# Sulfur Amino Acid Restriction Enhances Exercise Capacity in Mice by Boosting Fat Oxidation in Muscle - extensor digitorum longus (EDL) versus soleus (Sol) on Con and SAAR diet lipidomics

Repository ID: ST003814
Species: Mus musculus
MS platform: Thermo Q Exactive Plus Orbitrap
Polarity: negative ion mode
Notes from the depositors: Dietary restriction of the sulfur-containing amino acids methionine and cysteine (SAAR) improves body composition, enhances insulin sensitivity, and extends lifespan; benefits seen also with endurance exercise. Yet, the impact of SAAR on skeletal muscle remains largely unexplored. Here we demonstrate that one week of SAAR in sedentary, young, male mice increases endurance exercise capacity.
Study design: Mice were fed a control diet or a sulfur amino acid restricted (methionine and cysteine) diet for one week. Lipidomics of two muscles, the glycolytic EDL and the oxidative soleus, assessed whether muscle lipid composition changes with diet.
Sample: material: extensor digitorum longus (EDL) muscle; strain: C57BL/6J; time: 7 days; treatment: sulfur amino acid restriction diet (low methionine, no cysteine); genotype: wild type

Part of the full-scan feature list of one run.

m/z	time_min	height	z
497.319	8.11	5.3e5	1
689.428	8.11	2.4e5	1
447.326	8.11	1.8e5	-
500.278	8.11	1.5e5	-
488.323	8.11	1.4e5	-
685.371	8.11	1.2e5	-
537.358	8.11	1.2e5	-
521.745	8.11	1.1e5	-
743.381	8.14	1.5e5	-
983.713	8.14	1.4e5	-
461.343	8.14	1.3e5	-
694.395	8.14	1.1e5	-
281.191	8.14	1.1e5	-
507.348	8.14	1.1e5	-
528.354	8.14	9.8e4	-
579.323	8.14	8.9e4	-
992.535	8.16	4.1e5	1
433.067	8.16	3.0e5	-
525.380	8.16	2.9e5	1
373.045	8.16	2.1e5	-
353.216	8.16	1.8e5	-
710.390	8.16	1.2e5	-
476.278	8.16	8.7e4	-
974.525	8.16	8.6e4	-
468.089	8.16	8.6e4	-
739.384	8.18	2.6e5	1
509.385	8.18	1.8e5	-
766.403	8.18	1.7e5	-
377.270	8.21	1.8e5	-
519.348	8.21	1.7e5	-
424.343	8.21	1.4e5	-
467.279	8.21	1.2e5	-
594.342	8.21	1.1e5	-
628.362	8.21	9.4e4	-
489.278	8.23	7.1e5	1
484.364	8.23	7.0e5	1
508.261	8.23	6.5e5	1
236.988	8.23	5.1e5	-
238.985	8.23	2.7e5	-
358.239	8.23	1.3e5	-
976.540	8.23	1.3e5	-
566.368	8.23	9.5e4	-
731.402	8.23	8.4e4	-
656.379	8.23	8.4e4	-
309.244	8.25	8.0e5	1
552.273	8.25	4.9e5	-
721.373	8.25	3.3e5	1
439.343	8.25	3.2e5	1
638.369	8.25	2.5e5	1
748.392	8.25	2.4e5	1
396.320	8.25	1.7e5	-
393.301	8.25	1.5e5	-
528.274	8.25	1.3e5	-
569.443	8.25	8.7e4	-
339.158	8.28	6.5e5	1
355.228	8.28	2.2e5	-
413.195	8.28	1.8e5	-
553.411	8.28	1.7e5	-
492.033	8.28	1.3e5	-
494.030	8.28	1.3e5	-
583.422	8.28	1.3e5	-
750.407	8.28	1.2e5	-
597.438	8.28	1.1e5	-
231.139	8.28	9.5e4	-
488.303	8.28	9.4e4	-
399.349	8.28	8.5e4	-
421.162	8.28	8.5e4	-
890.467	8.30	1.7e5	1
591.295	8.30	1.6e5	-
670.394	8.30	9.4e4	-
269.249	8.30	9.4e4	-
211.170	8.32	5.8e5	1
355.286	8.32	4.0e5	1
355.204	8.32	2.8e5	1
523.400	8.32	1.4e5	-
752.488	8.32	1.1e5	-
624.353	8.32	1.1e5	-
586.397	8.32	9.4e4	-
319.219	8.32	8.7e4	-
652.384	8.32	8.4e4	-
395.317	8.35	5.9e5	-
457.366	8.35	2.3e5	-
569.223	8.35	1.7e5	-
554.762	8.35	1.1e5	-
874.473	8.35	9.9e4	1
479.375	8.35	8.8e4	-
636.350	8.37	8.3e5	1
407.317	8.37	4.4e5	1
530.302	8.37	4.1e5	1
251.129	8.37	3.7e5	-
541.411	8.37	1.9e5	-
718.353	8.37	1.6e5	-
540.331	8.37	1.5e5	1
555.427	8.37	1.2e5	-
339.054	8.37	1.1e5	-
612.306	8.37	9.5e4	-
241.057	8.37	8.6e4	-
239.060	8.39	7.2e5	-
277.166	8.39	6.6e5	-
423.348	8.39	3.1e5	-
224.028	8.39	3.0e5	-
225.025	8.39	2.2e5	-
390.269	8.39	2.1e5	1
511.401	8.39	2.1e5	1
557.321	8.39	1.3e5	-
664.384	8.39	1.2e5	-
536.300	8.39	1.0e5	-
499.090	8.39	8.6e4	-
299.223	8.42	6.5e5	1
489.260	8.42	5.6e5	1
411.348	8.42	4.6e5	1
413.328	8.42	3.2e5	1
357.208	8.42	2.2e5	-
497.093	8.42	1.5e5	-
365.306	8.42	1.2e5	-
351.173	8.42	1.0e5	-
343.168	8.42	9.3e4	-
427.343	8.44	4.0e5	1
453.359	8.44	3.6e5	1
411.179	8.44	1.3e5	-
690.399	8.44	1.2e5	-
297.077	8.44	1.0e5	-
474.343	8.44	9.8e4	-
341.306	8.46	5.3e5	1
235.170	8.46	1.7e5	-
341.213	8.49	3.0e5	1
441.359	8.49	2.5e5	1
329.212	8.49	2.1e5	1
421.333	8.49	2.0e5	-
704.415	8.49	1.5e5	-
682.395	8.49	1.2e5	-
200.174	8.49	1.0e5	-
666.399	8.49	8.8e4	-
413.364	8.49	8.5e4	-
421.294	8.51	3.3e5	1
345.244	8.51	2.3e5	1
793.439	8.51	9.5e4	-
687.412	8.53	4.5e5	1
375.267	8.53	2.0e5	-
428.337	8.53	9.7e4	-
269.155	8.53	9.7e4	-
723.389	8.56	1.9e5	1
662.366	8.56	1.1e5	-
391.284	8.58	1.4e5	-
351.291	8.60	2.3e5	1
291.197	8.60	1.7e5	-
669.401	8.60	1.6e5	1
264.161	8.63	1.5e5	-
289.181	8.63	1.0e5	-
445.310	8.63	1.0e5	-
341.270	8.65	3.5e5	1
395.244	8.65	3.3e5	1
493.390	8.65	1.4e5	1
303.233	8.65	1.3e5	-
472.328	8.65	9.8e4	-
205.160	8.68	4.4e5	1
355.322	8.68	3.7e5	1
478.294	8.68	2.4e5	1
353.189	8.68	2.0e5	1
707.394	8.68	1.4e5	1
734.413	8.68	1.1e5	-
333.244	8.70	3.4e5	1
671.417	8.70	2.8e5	1
538.352	8.70	2.3e5	1
276.161	8.70	9.9e4	-
540.368	8.70	9.0e4	-
960.546	8.72	5.8e5	1
223.170	8.72	1.6e5	-
473.341	8.72	9.6e4	-
679.982	8.72	9.2e4	-
402.323	8.72	8.6e4	-
357.207	8.72	8.4e4	-
497.385	8.75	5.5e5	1
365.233	8.75	3.8e5	1
568.363	8.75	1.8e5	1
585.218	8.75	1.7e5	1
944.551	8.75	1.1e5	1
380.223	8.77	4.7e5	1
353.174	8.77	3.1e5	1
355.228	8.77	2.7e5	-
369.197	8.77	1.9e5	-
467.374	8.79	7.2e5	1
333.221	8.79	5.9e5	1
486.380	8.79	2.8e5	1
301.217	8.79	2.2e5	1
247.171	8.79	1.9e5	1
200.174	8.79	1.6e5	-
401.231	8.79	1.6e5	-
281.174	8.79	1.5e5	-
413.210	8.79	1.4e5	-
530.370	8.79	1.3e5	-
301.181	8.79	1.3e5	-
371.194	8.79	1.3e5	-
231.176	8.79	1.1e5	-
950.489	8.79	1.0e5	-
859.482	8.79	1.0e5	-
537.416	8.79	9.6e4	-
351.216	8.82	3.0e5	1
427.307	8.82	2.0e5	1
237.186	8.82	1.8e5	-
567.427	8.82	1.5e5	1
936.546	8.82	9.6e4	1
701.428	8.82	8.7e4	-
386.092	8.84	7.7e5	1
355.286	8.84	2.7e5	1
225.223	8.84	1.3e5	-
919.502	8.84	9.1e4	-
424.352	8.84	8.7e4	-
436.284	8.86	6.3e5	1
439.380	8.86	4.7e5	1
858.478	8.86	1.7e5	-
502.375	8.86	8.8e4	-
349.242	8.89	2.7e5	1
540.243	8.91	8.2e5	1
567.262	8.91	3.6e5	1
371.223	8.91	8.4e4	-
388.156	8.94	2.1e5	1
387.027	8.94	8.8e4	-
327.291	8.96	1.8e5	1
309.280	8.96	1.4e5	-
918.498	8.98	1.7e5	-
481.390	8.98	1.3e5	-
507.085	8.98	8.5e4	-
249.186	8.98	8.5e4	-
289.218	9.01	2.9e5	1
842.483	9.01	9.8e4	1
239.060	9.03	4.1e5	-
671.417	9.03	3.9e5	1
748.392	9.03	2.5e5	1
295.171	9.03	1.8e5	-
571.112	9.03	1.8e5	1
313.079	9.03	1.6e5	-
224.028	9.03	1.5e5	-
225.025	9.03	1.3e5	-
880.556	9.03	1.2e5	-
343.286	9.03	1.1e5	-
297.048	9.03	1.0e5	-
353.232	9.03	8.8e4	-
734.413	9.03	8.6e4	-
367.322	9.06	6.5e5	1
721.373	9.06	3.3e5	1
347.154	9.06	2.2e5	1
707.395	9.06	9.6e4	-
239.202	9.08	6.2e5	1
351.291	9.08	4.8e5	1
462.300	9.08	4.1e5	1
343.228	9.08	2.9e5	1
485.312	9.08	2.4e5	1
397.333	9.08	2.0e5	1
449.364	9.08	1.9e5	1
449.327	9.08	1.1e5	-
327.254	9.10	4.6e5	1
321.207	9.10	3.1e5	1
652.384	9.13	1.4e5	-
437.364	9.15	3.0e5	1
225.186	9.17	5.4e5	1
558.334	9.17	2.5e5	1
425.219	9.17	1.2e5	-
553.447	9.17	1.2e5	1
746.385	9.17	1.1e5	1
568.363	9.17	9.0e4	-
664.381	9.20	5.4e5	1
508.341	9.20	4.4e5	1
326.270	9.20	2.8e5	1
455.375	9.20	1.9e5	1
465.395	9.20	1.7e5	1
564.332	9.20	1.5e5	1
785.448	9.20	1.0e5	1
845.470	9.20	9.5e4	1
692.416	9.20	9.5e4	-
653.408	9.20	8.8e4	-
341.270	9.22	3.6e5	1
383.353	9.22	3.6e5	1
469.390	9.22	2.4e5	1
453.395	9.22	2.2e5	1
495.406	9.22	2.1e5	1
516.391	9.22	9.4e4	-
291.161	9.25	1.1e5	-
463.380	9.25	1.1e5	-
344.260	9.25	8.6e4	-
283.228	9.27	5.9e5	1
379.322	9.27	5.7e5	1
413.210	9.27	3.5e5	1
413.291	9.27	2.2e5	1
565.448	9.27	8.9e4	-
558.402	9.27	8.7e4	-
325.275	9.29	6.8e5	-
379.189	9.29	4.8e5	1
437.291	9.29	2.3e5	1
731.609	9.29	1.8e5	1
755.653	9.29	1.6e5	1
758.628	9.29	1.5e5	-
437.247	9.29	1.2e5	-
309.186	9.32	5.1e5	1
358.296	9.32	1.7e5	-
437.269	9.32	1.6e5	-
365.306	9.32	9.6e4	-
219.175	9.34	2.1e5	-
778.596	9.36	8.3e5	1
417.314	9.36	3.1e5	1
461.312	9.36	2.7e5	1
463.341	9.36	1.9e5	-
875.584	9.36	9.8e4	1
669.401	9.36	9.2e4	-
253.217	9.39	5.3e5	1
367.297	9.39	1.7e5	-
427.355	9.39	1.3e5	-
384.112	9.39	1.1e5	-
263.202	9.41	1.8e5	-
807.452	9.41	1.3e5	1
307.276	9.41	9.5e4	-
395.244	9.44	5.1e5	1
220.147	9.44	4.8e5	-
503.315	9.44	2.7e5	1
449.255	9.44	2.7e5	1
433.317	9.44	1.5e5	-
670.408	9.44	1.5e5	-
235.170	9.44	8.9e4	-
701.427	9.46	2.2e5	1
535.437	9.46	1.3e5	-
671.414	9.46	1.2e5	-
237.165	9.48	8.1e5	-
695.312	9.48	6.3e5	1
273.186	9.48	5.3e5	1
737.404	9.48	5.0e5	1
764.423	9.48	3.4e5	1
514.375	9.48	3.2e5	-
369.301	9.48	3.0e5	-
313.275	9.48	2.7e5	-
251.202	9.48	2.6e5	-
253.160	9.48	2.4e5	-
425.327	9.48	2.3e5	-
567.463	9.48	1.8e5	-
487.356	9.48	1.8e5	-
393.338	9.48	1.7e5	-
545.210	9.48	1.5e5	-
251.144	9.48	1.4e5	-
910.545	9.48	1.3e5	-
347.259	9.48	1.2e5	-
585.395	9.48	1.2e5	-
769.416	9.48	1.1e5	-
353.189	9.48	9.6e4	-
541.447	9.48	9.5e4	-
397.369	9.51	4.4e5	1
239.181	9.51	4.2e5	1
422.230	9.51	3.6e5	-
715.442	9.51	2.6e5	1
238.168	9.51	2.4e5	-
474.082	9.51	2.2e5	-
377.214	9.51	2.1e5	-
231.087	9.51	1.9e5	-
483.406	9.51	1.9e5	-
597.452	9.51	1.9e5	-
542.406	9.51	1.8e5	-
361.275	9.51	1.8e5	-
478.253	9.51	1.7e5	-
521.327	9.51	1.5e5	-
473.167	9.51	1.4e5	-
203.144	9.51	1.3e5	-
315.145	9.51	1.3e5	-
935.499	9.53	6.2e5	1
300.368	9.53	5.7e5	-
463.208	9.53	5.5e5	-
937.565	9.53	4.0e5	-
435.177	9.53	3.5e5	-
285.243	9.53	3.2e5	-
236.105	9.53	2.8e5	-
515.387	9.53	2.5e5	-
433.331	9.53	2.5e5	-
847.484	9.53	2.5e5	1
823.439	9.53	2.3e5	-
294.180	9.53	2.3e5	-
703.494	9.53	2.0e5	-
977.562	9.53	1.9e5	-
975.547	9.53	1.7e5	1
326.278	9.53	1.6e5	-
955.583	9.53	1.6e5	1
660.236	9.53	9.1e4	-
211.097	9.53	8.8e4	-
393.205	9.55	8.5e5	1
528.182	9.55	6.8e5	1
437.236	9.55	6.5e5	1
999.812	9.55	5.4e5	-
724.275	9.55	5.3e5	1
611.411	9.55	5.1e5	1
439.196	9.55	3.6e5	-
641.406	9.55	3.3e5	-
477.082	9.55	3.2e5	-
510.424	9.55	3.1e5	-
339.254	9.55	2.8e5	-
675.390	9.55	2.6e5	-
679.352	9.55	2.6e5	-
850.459	9.55	2.5e5	-
637.367	9.55	2.5e5	-
481.243	9.55	2.5e5	-
705.496	9.55	2.2e5	-
463.306	9.55	2.1e5	-
273.134	9.55	2.1e5	-
541.426	9.55	2.1e5	-
641.318	9.55	2.0e5	-
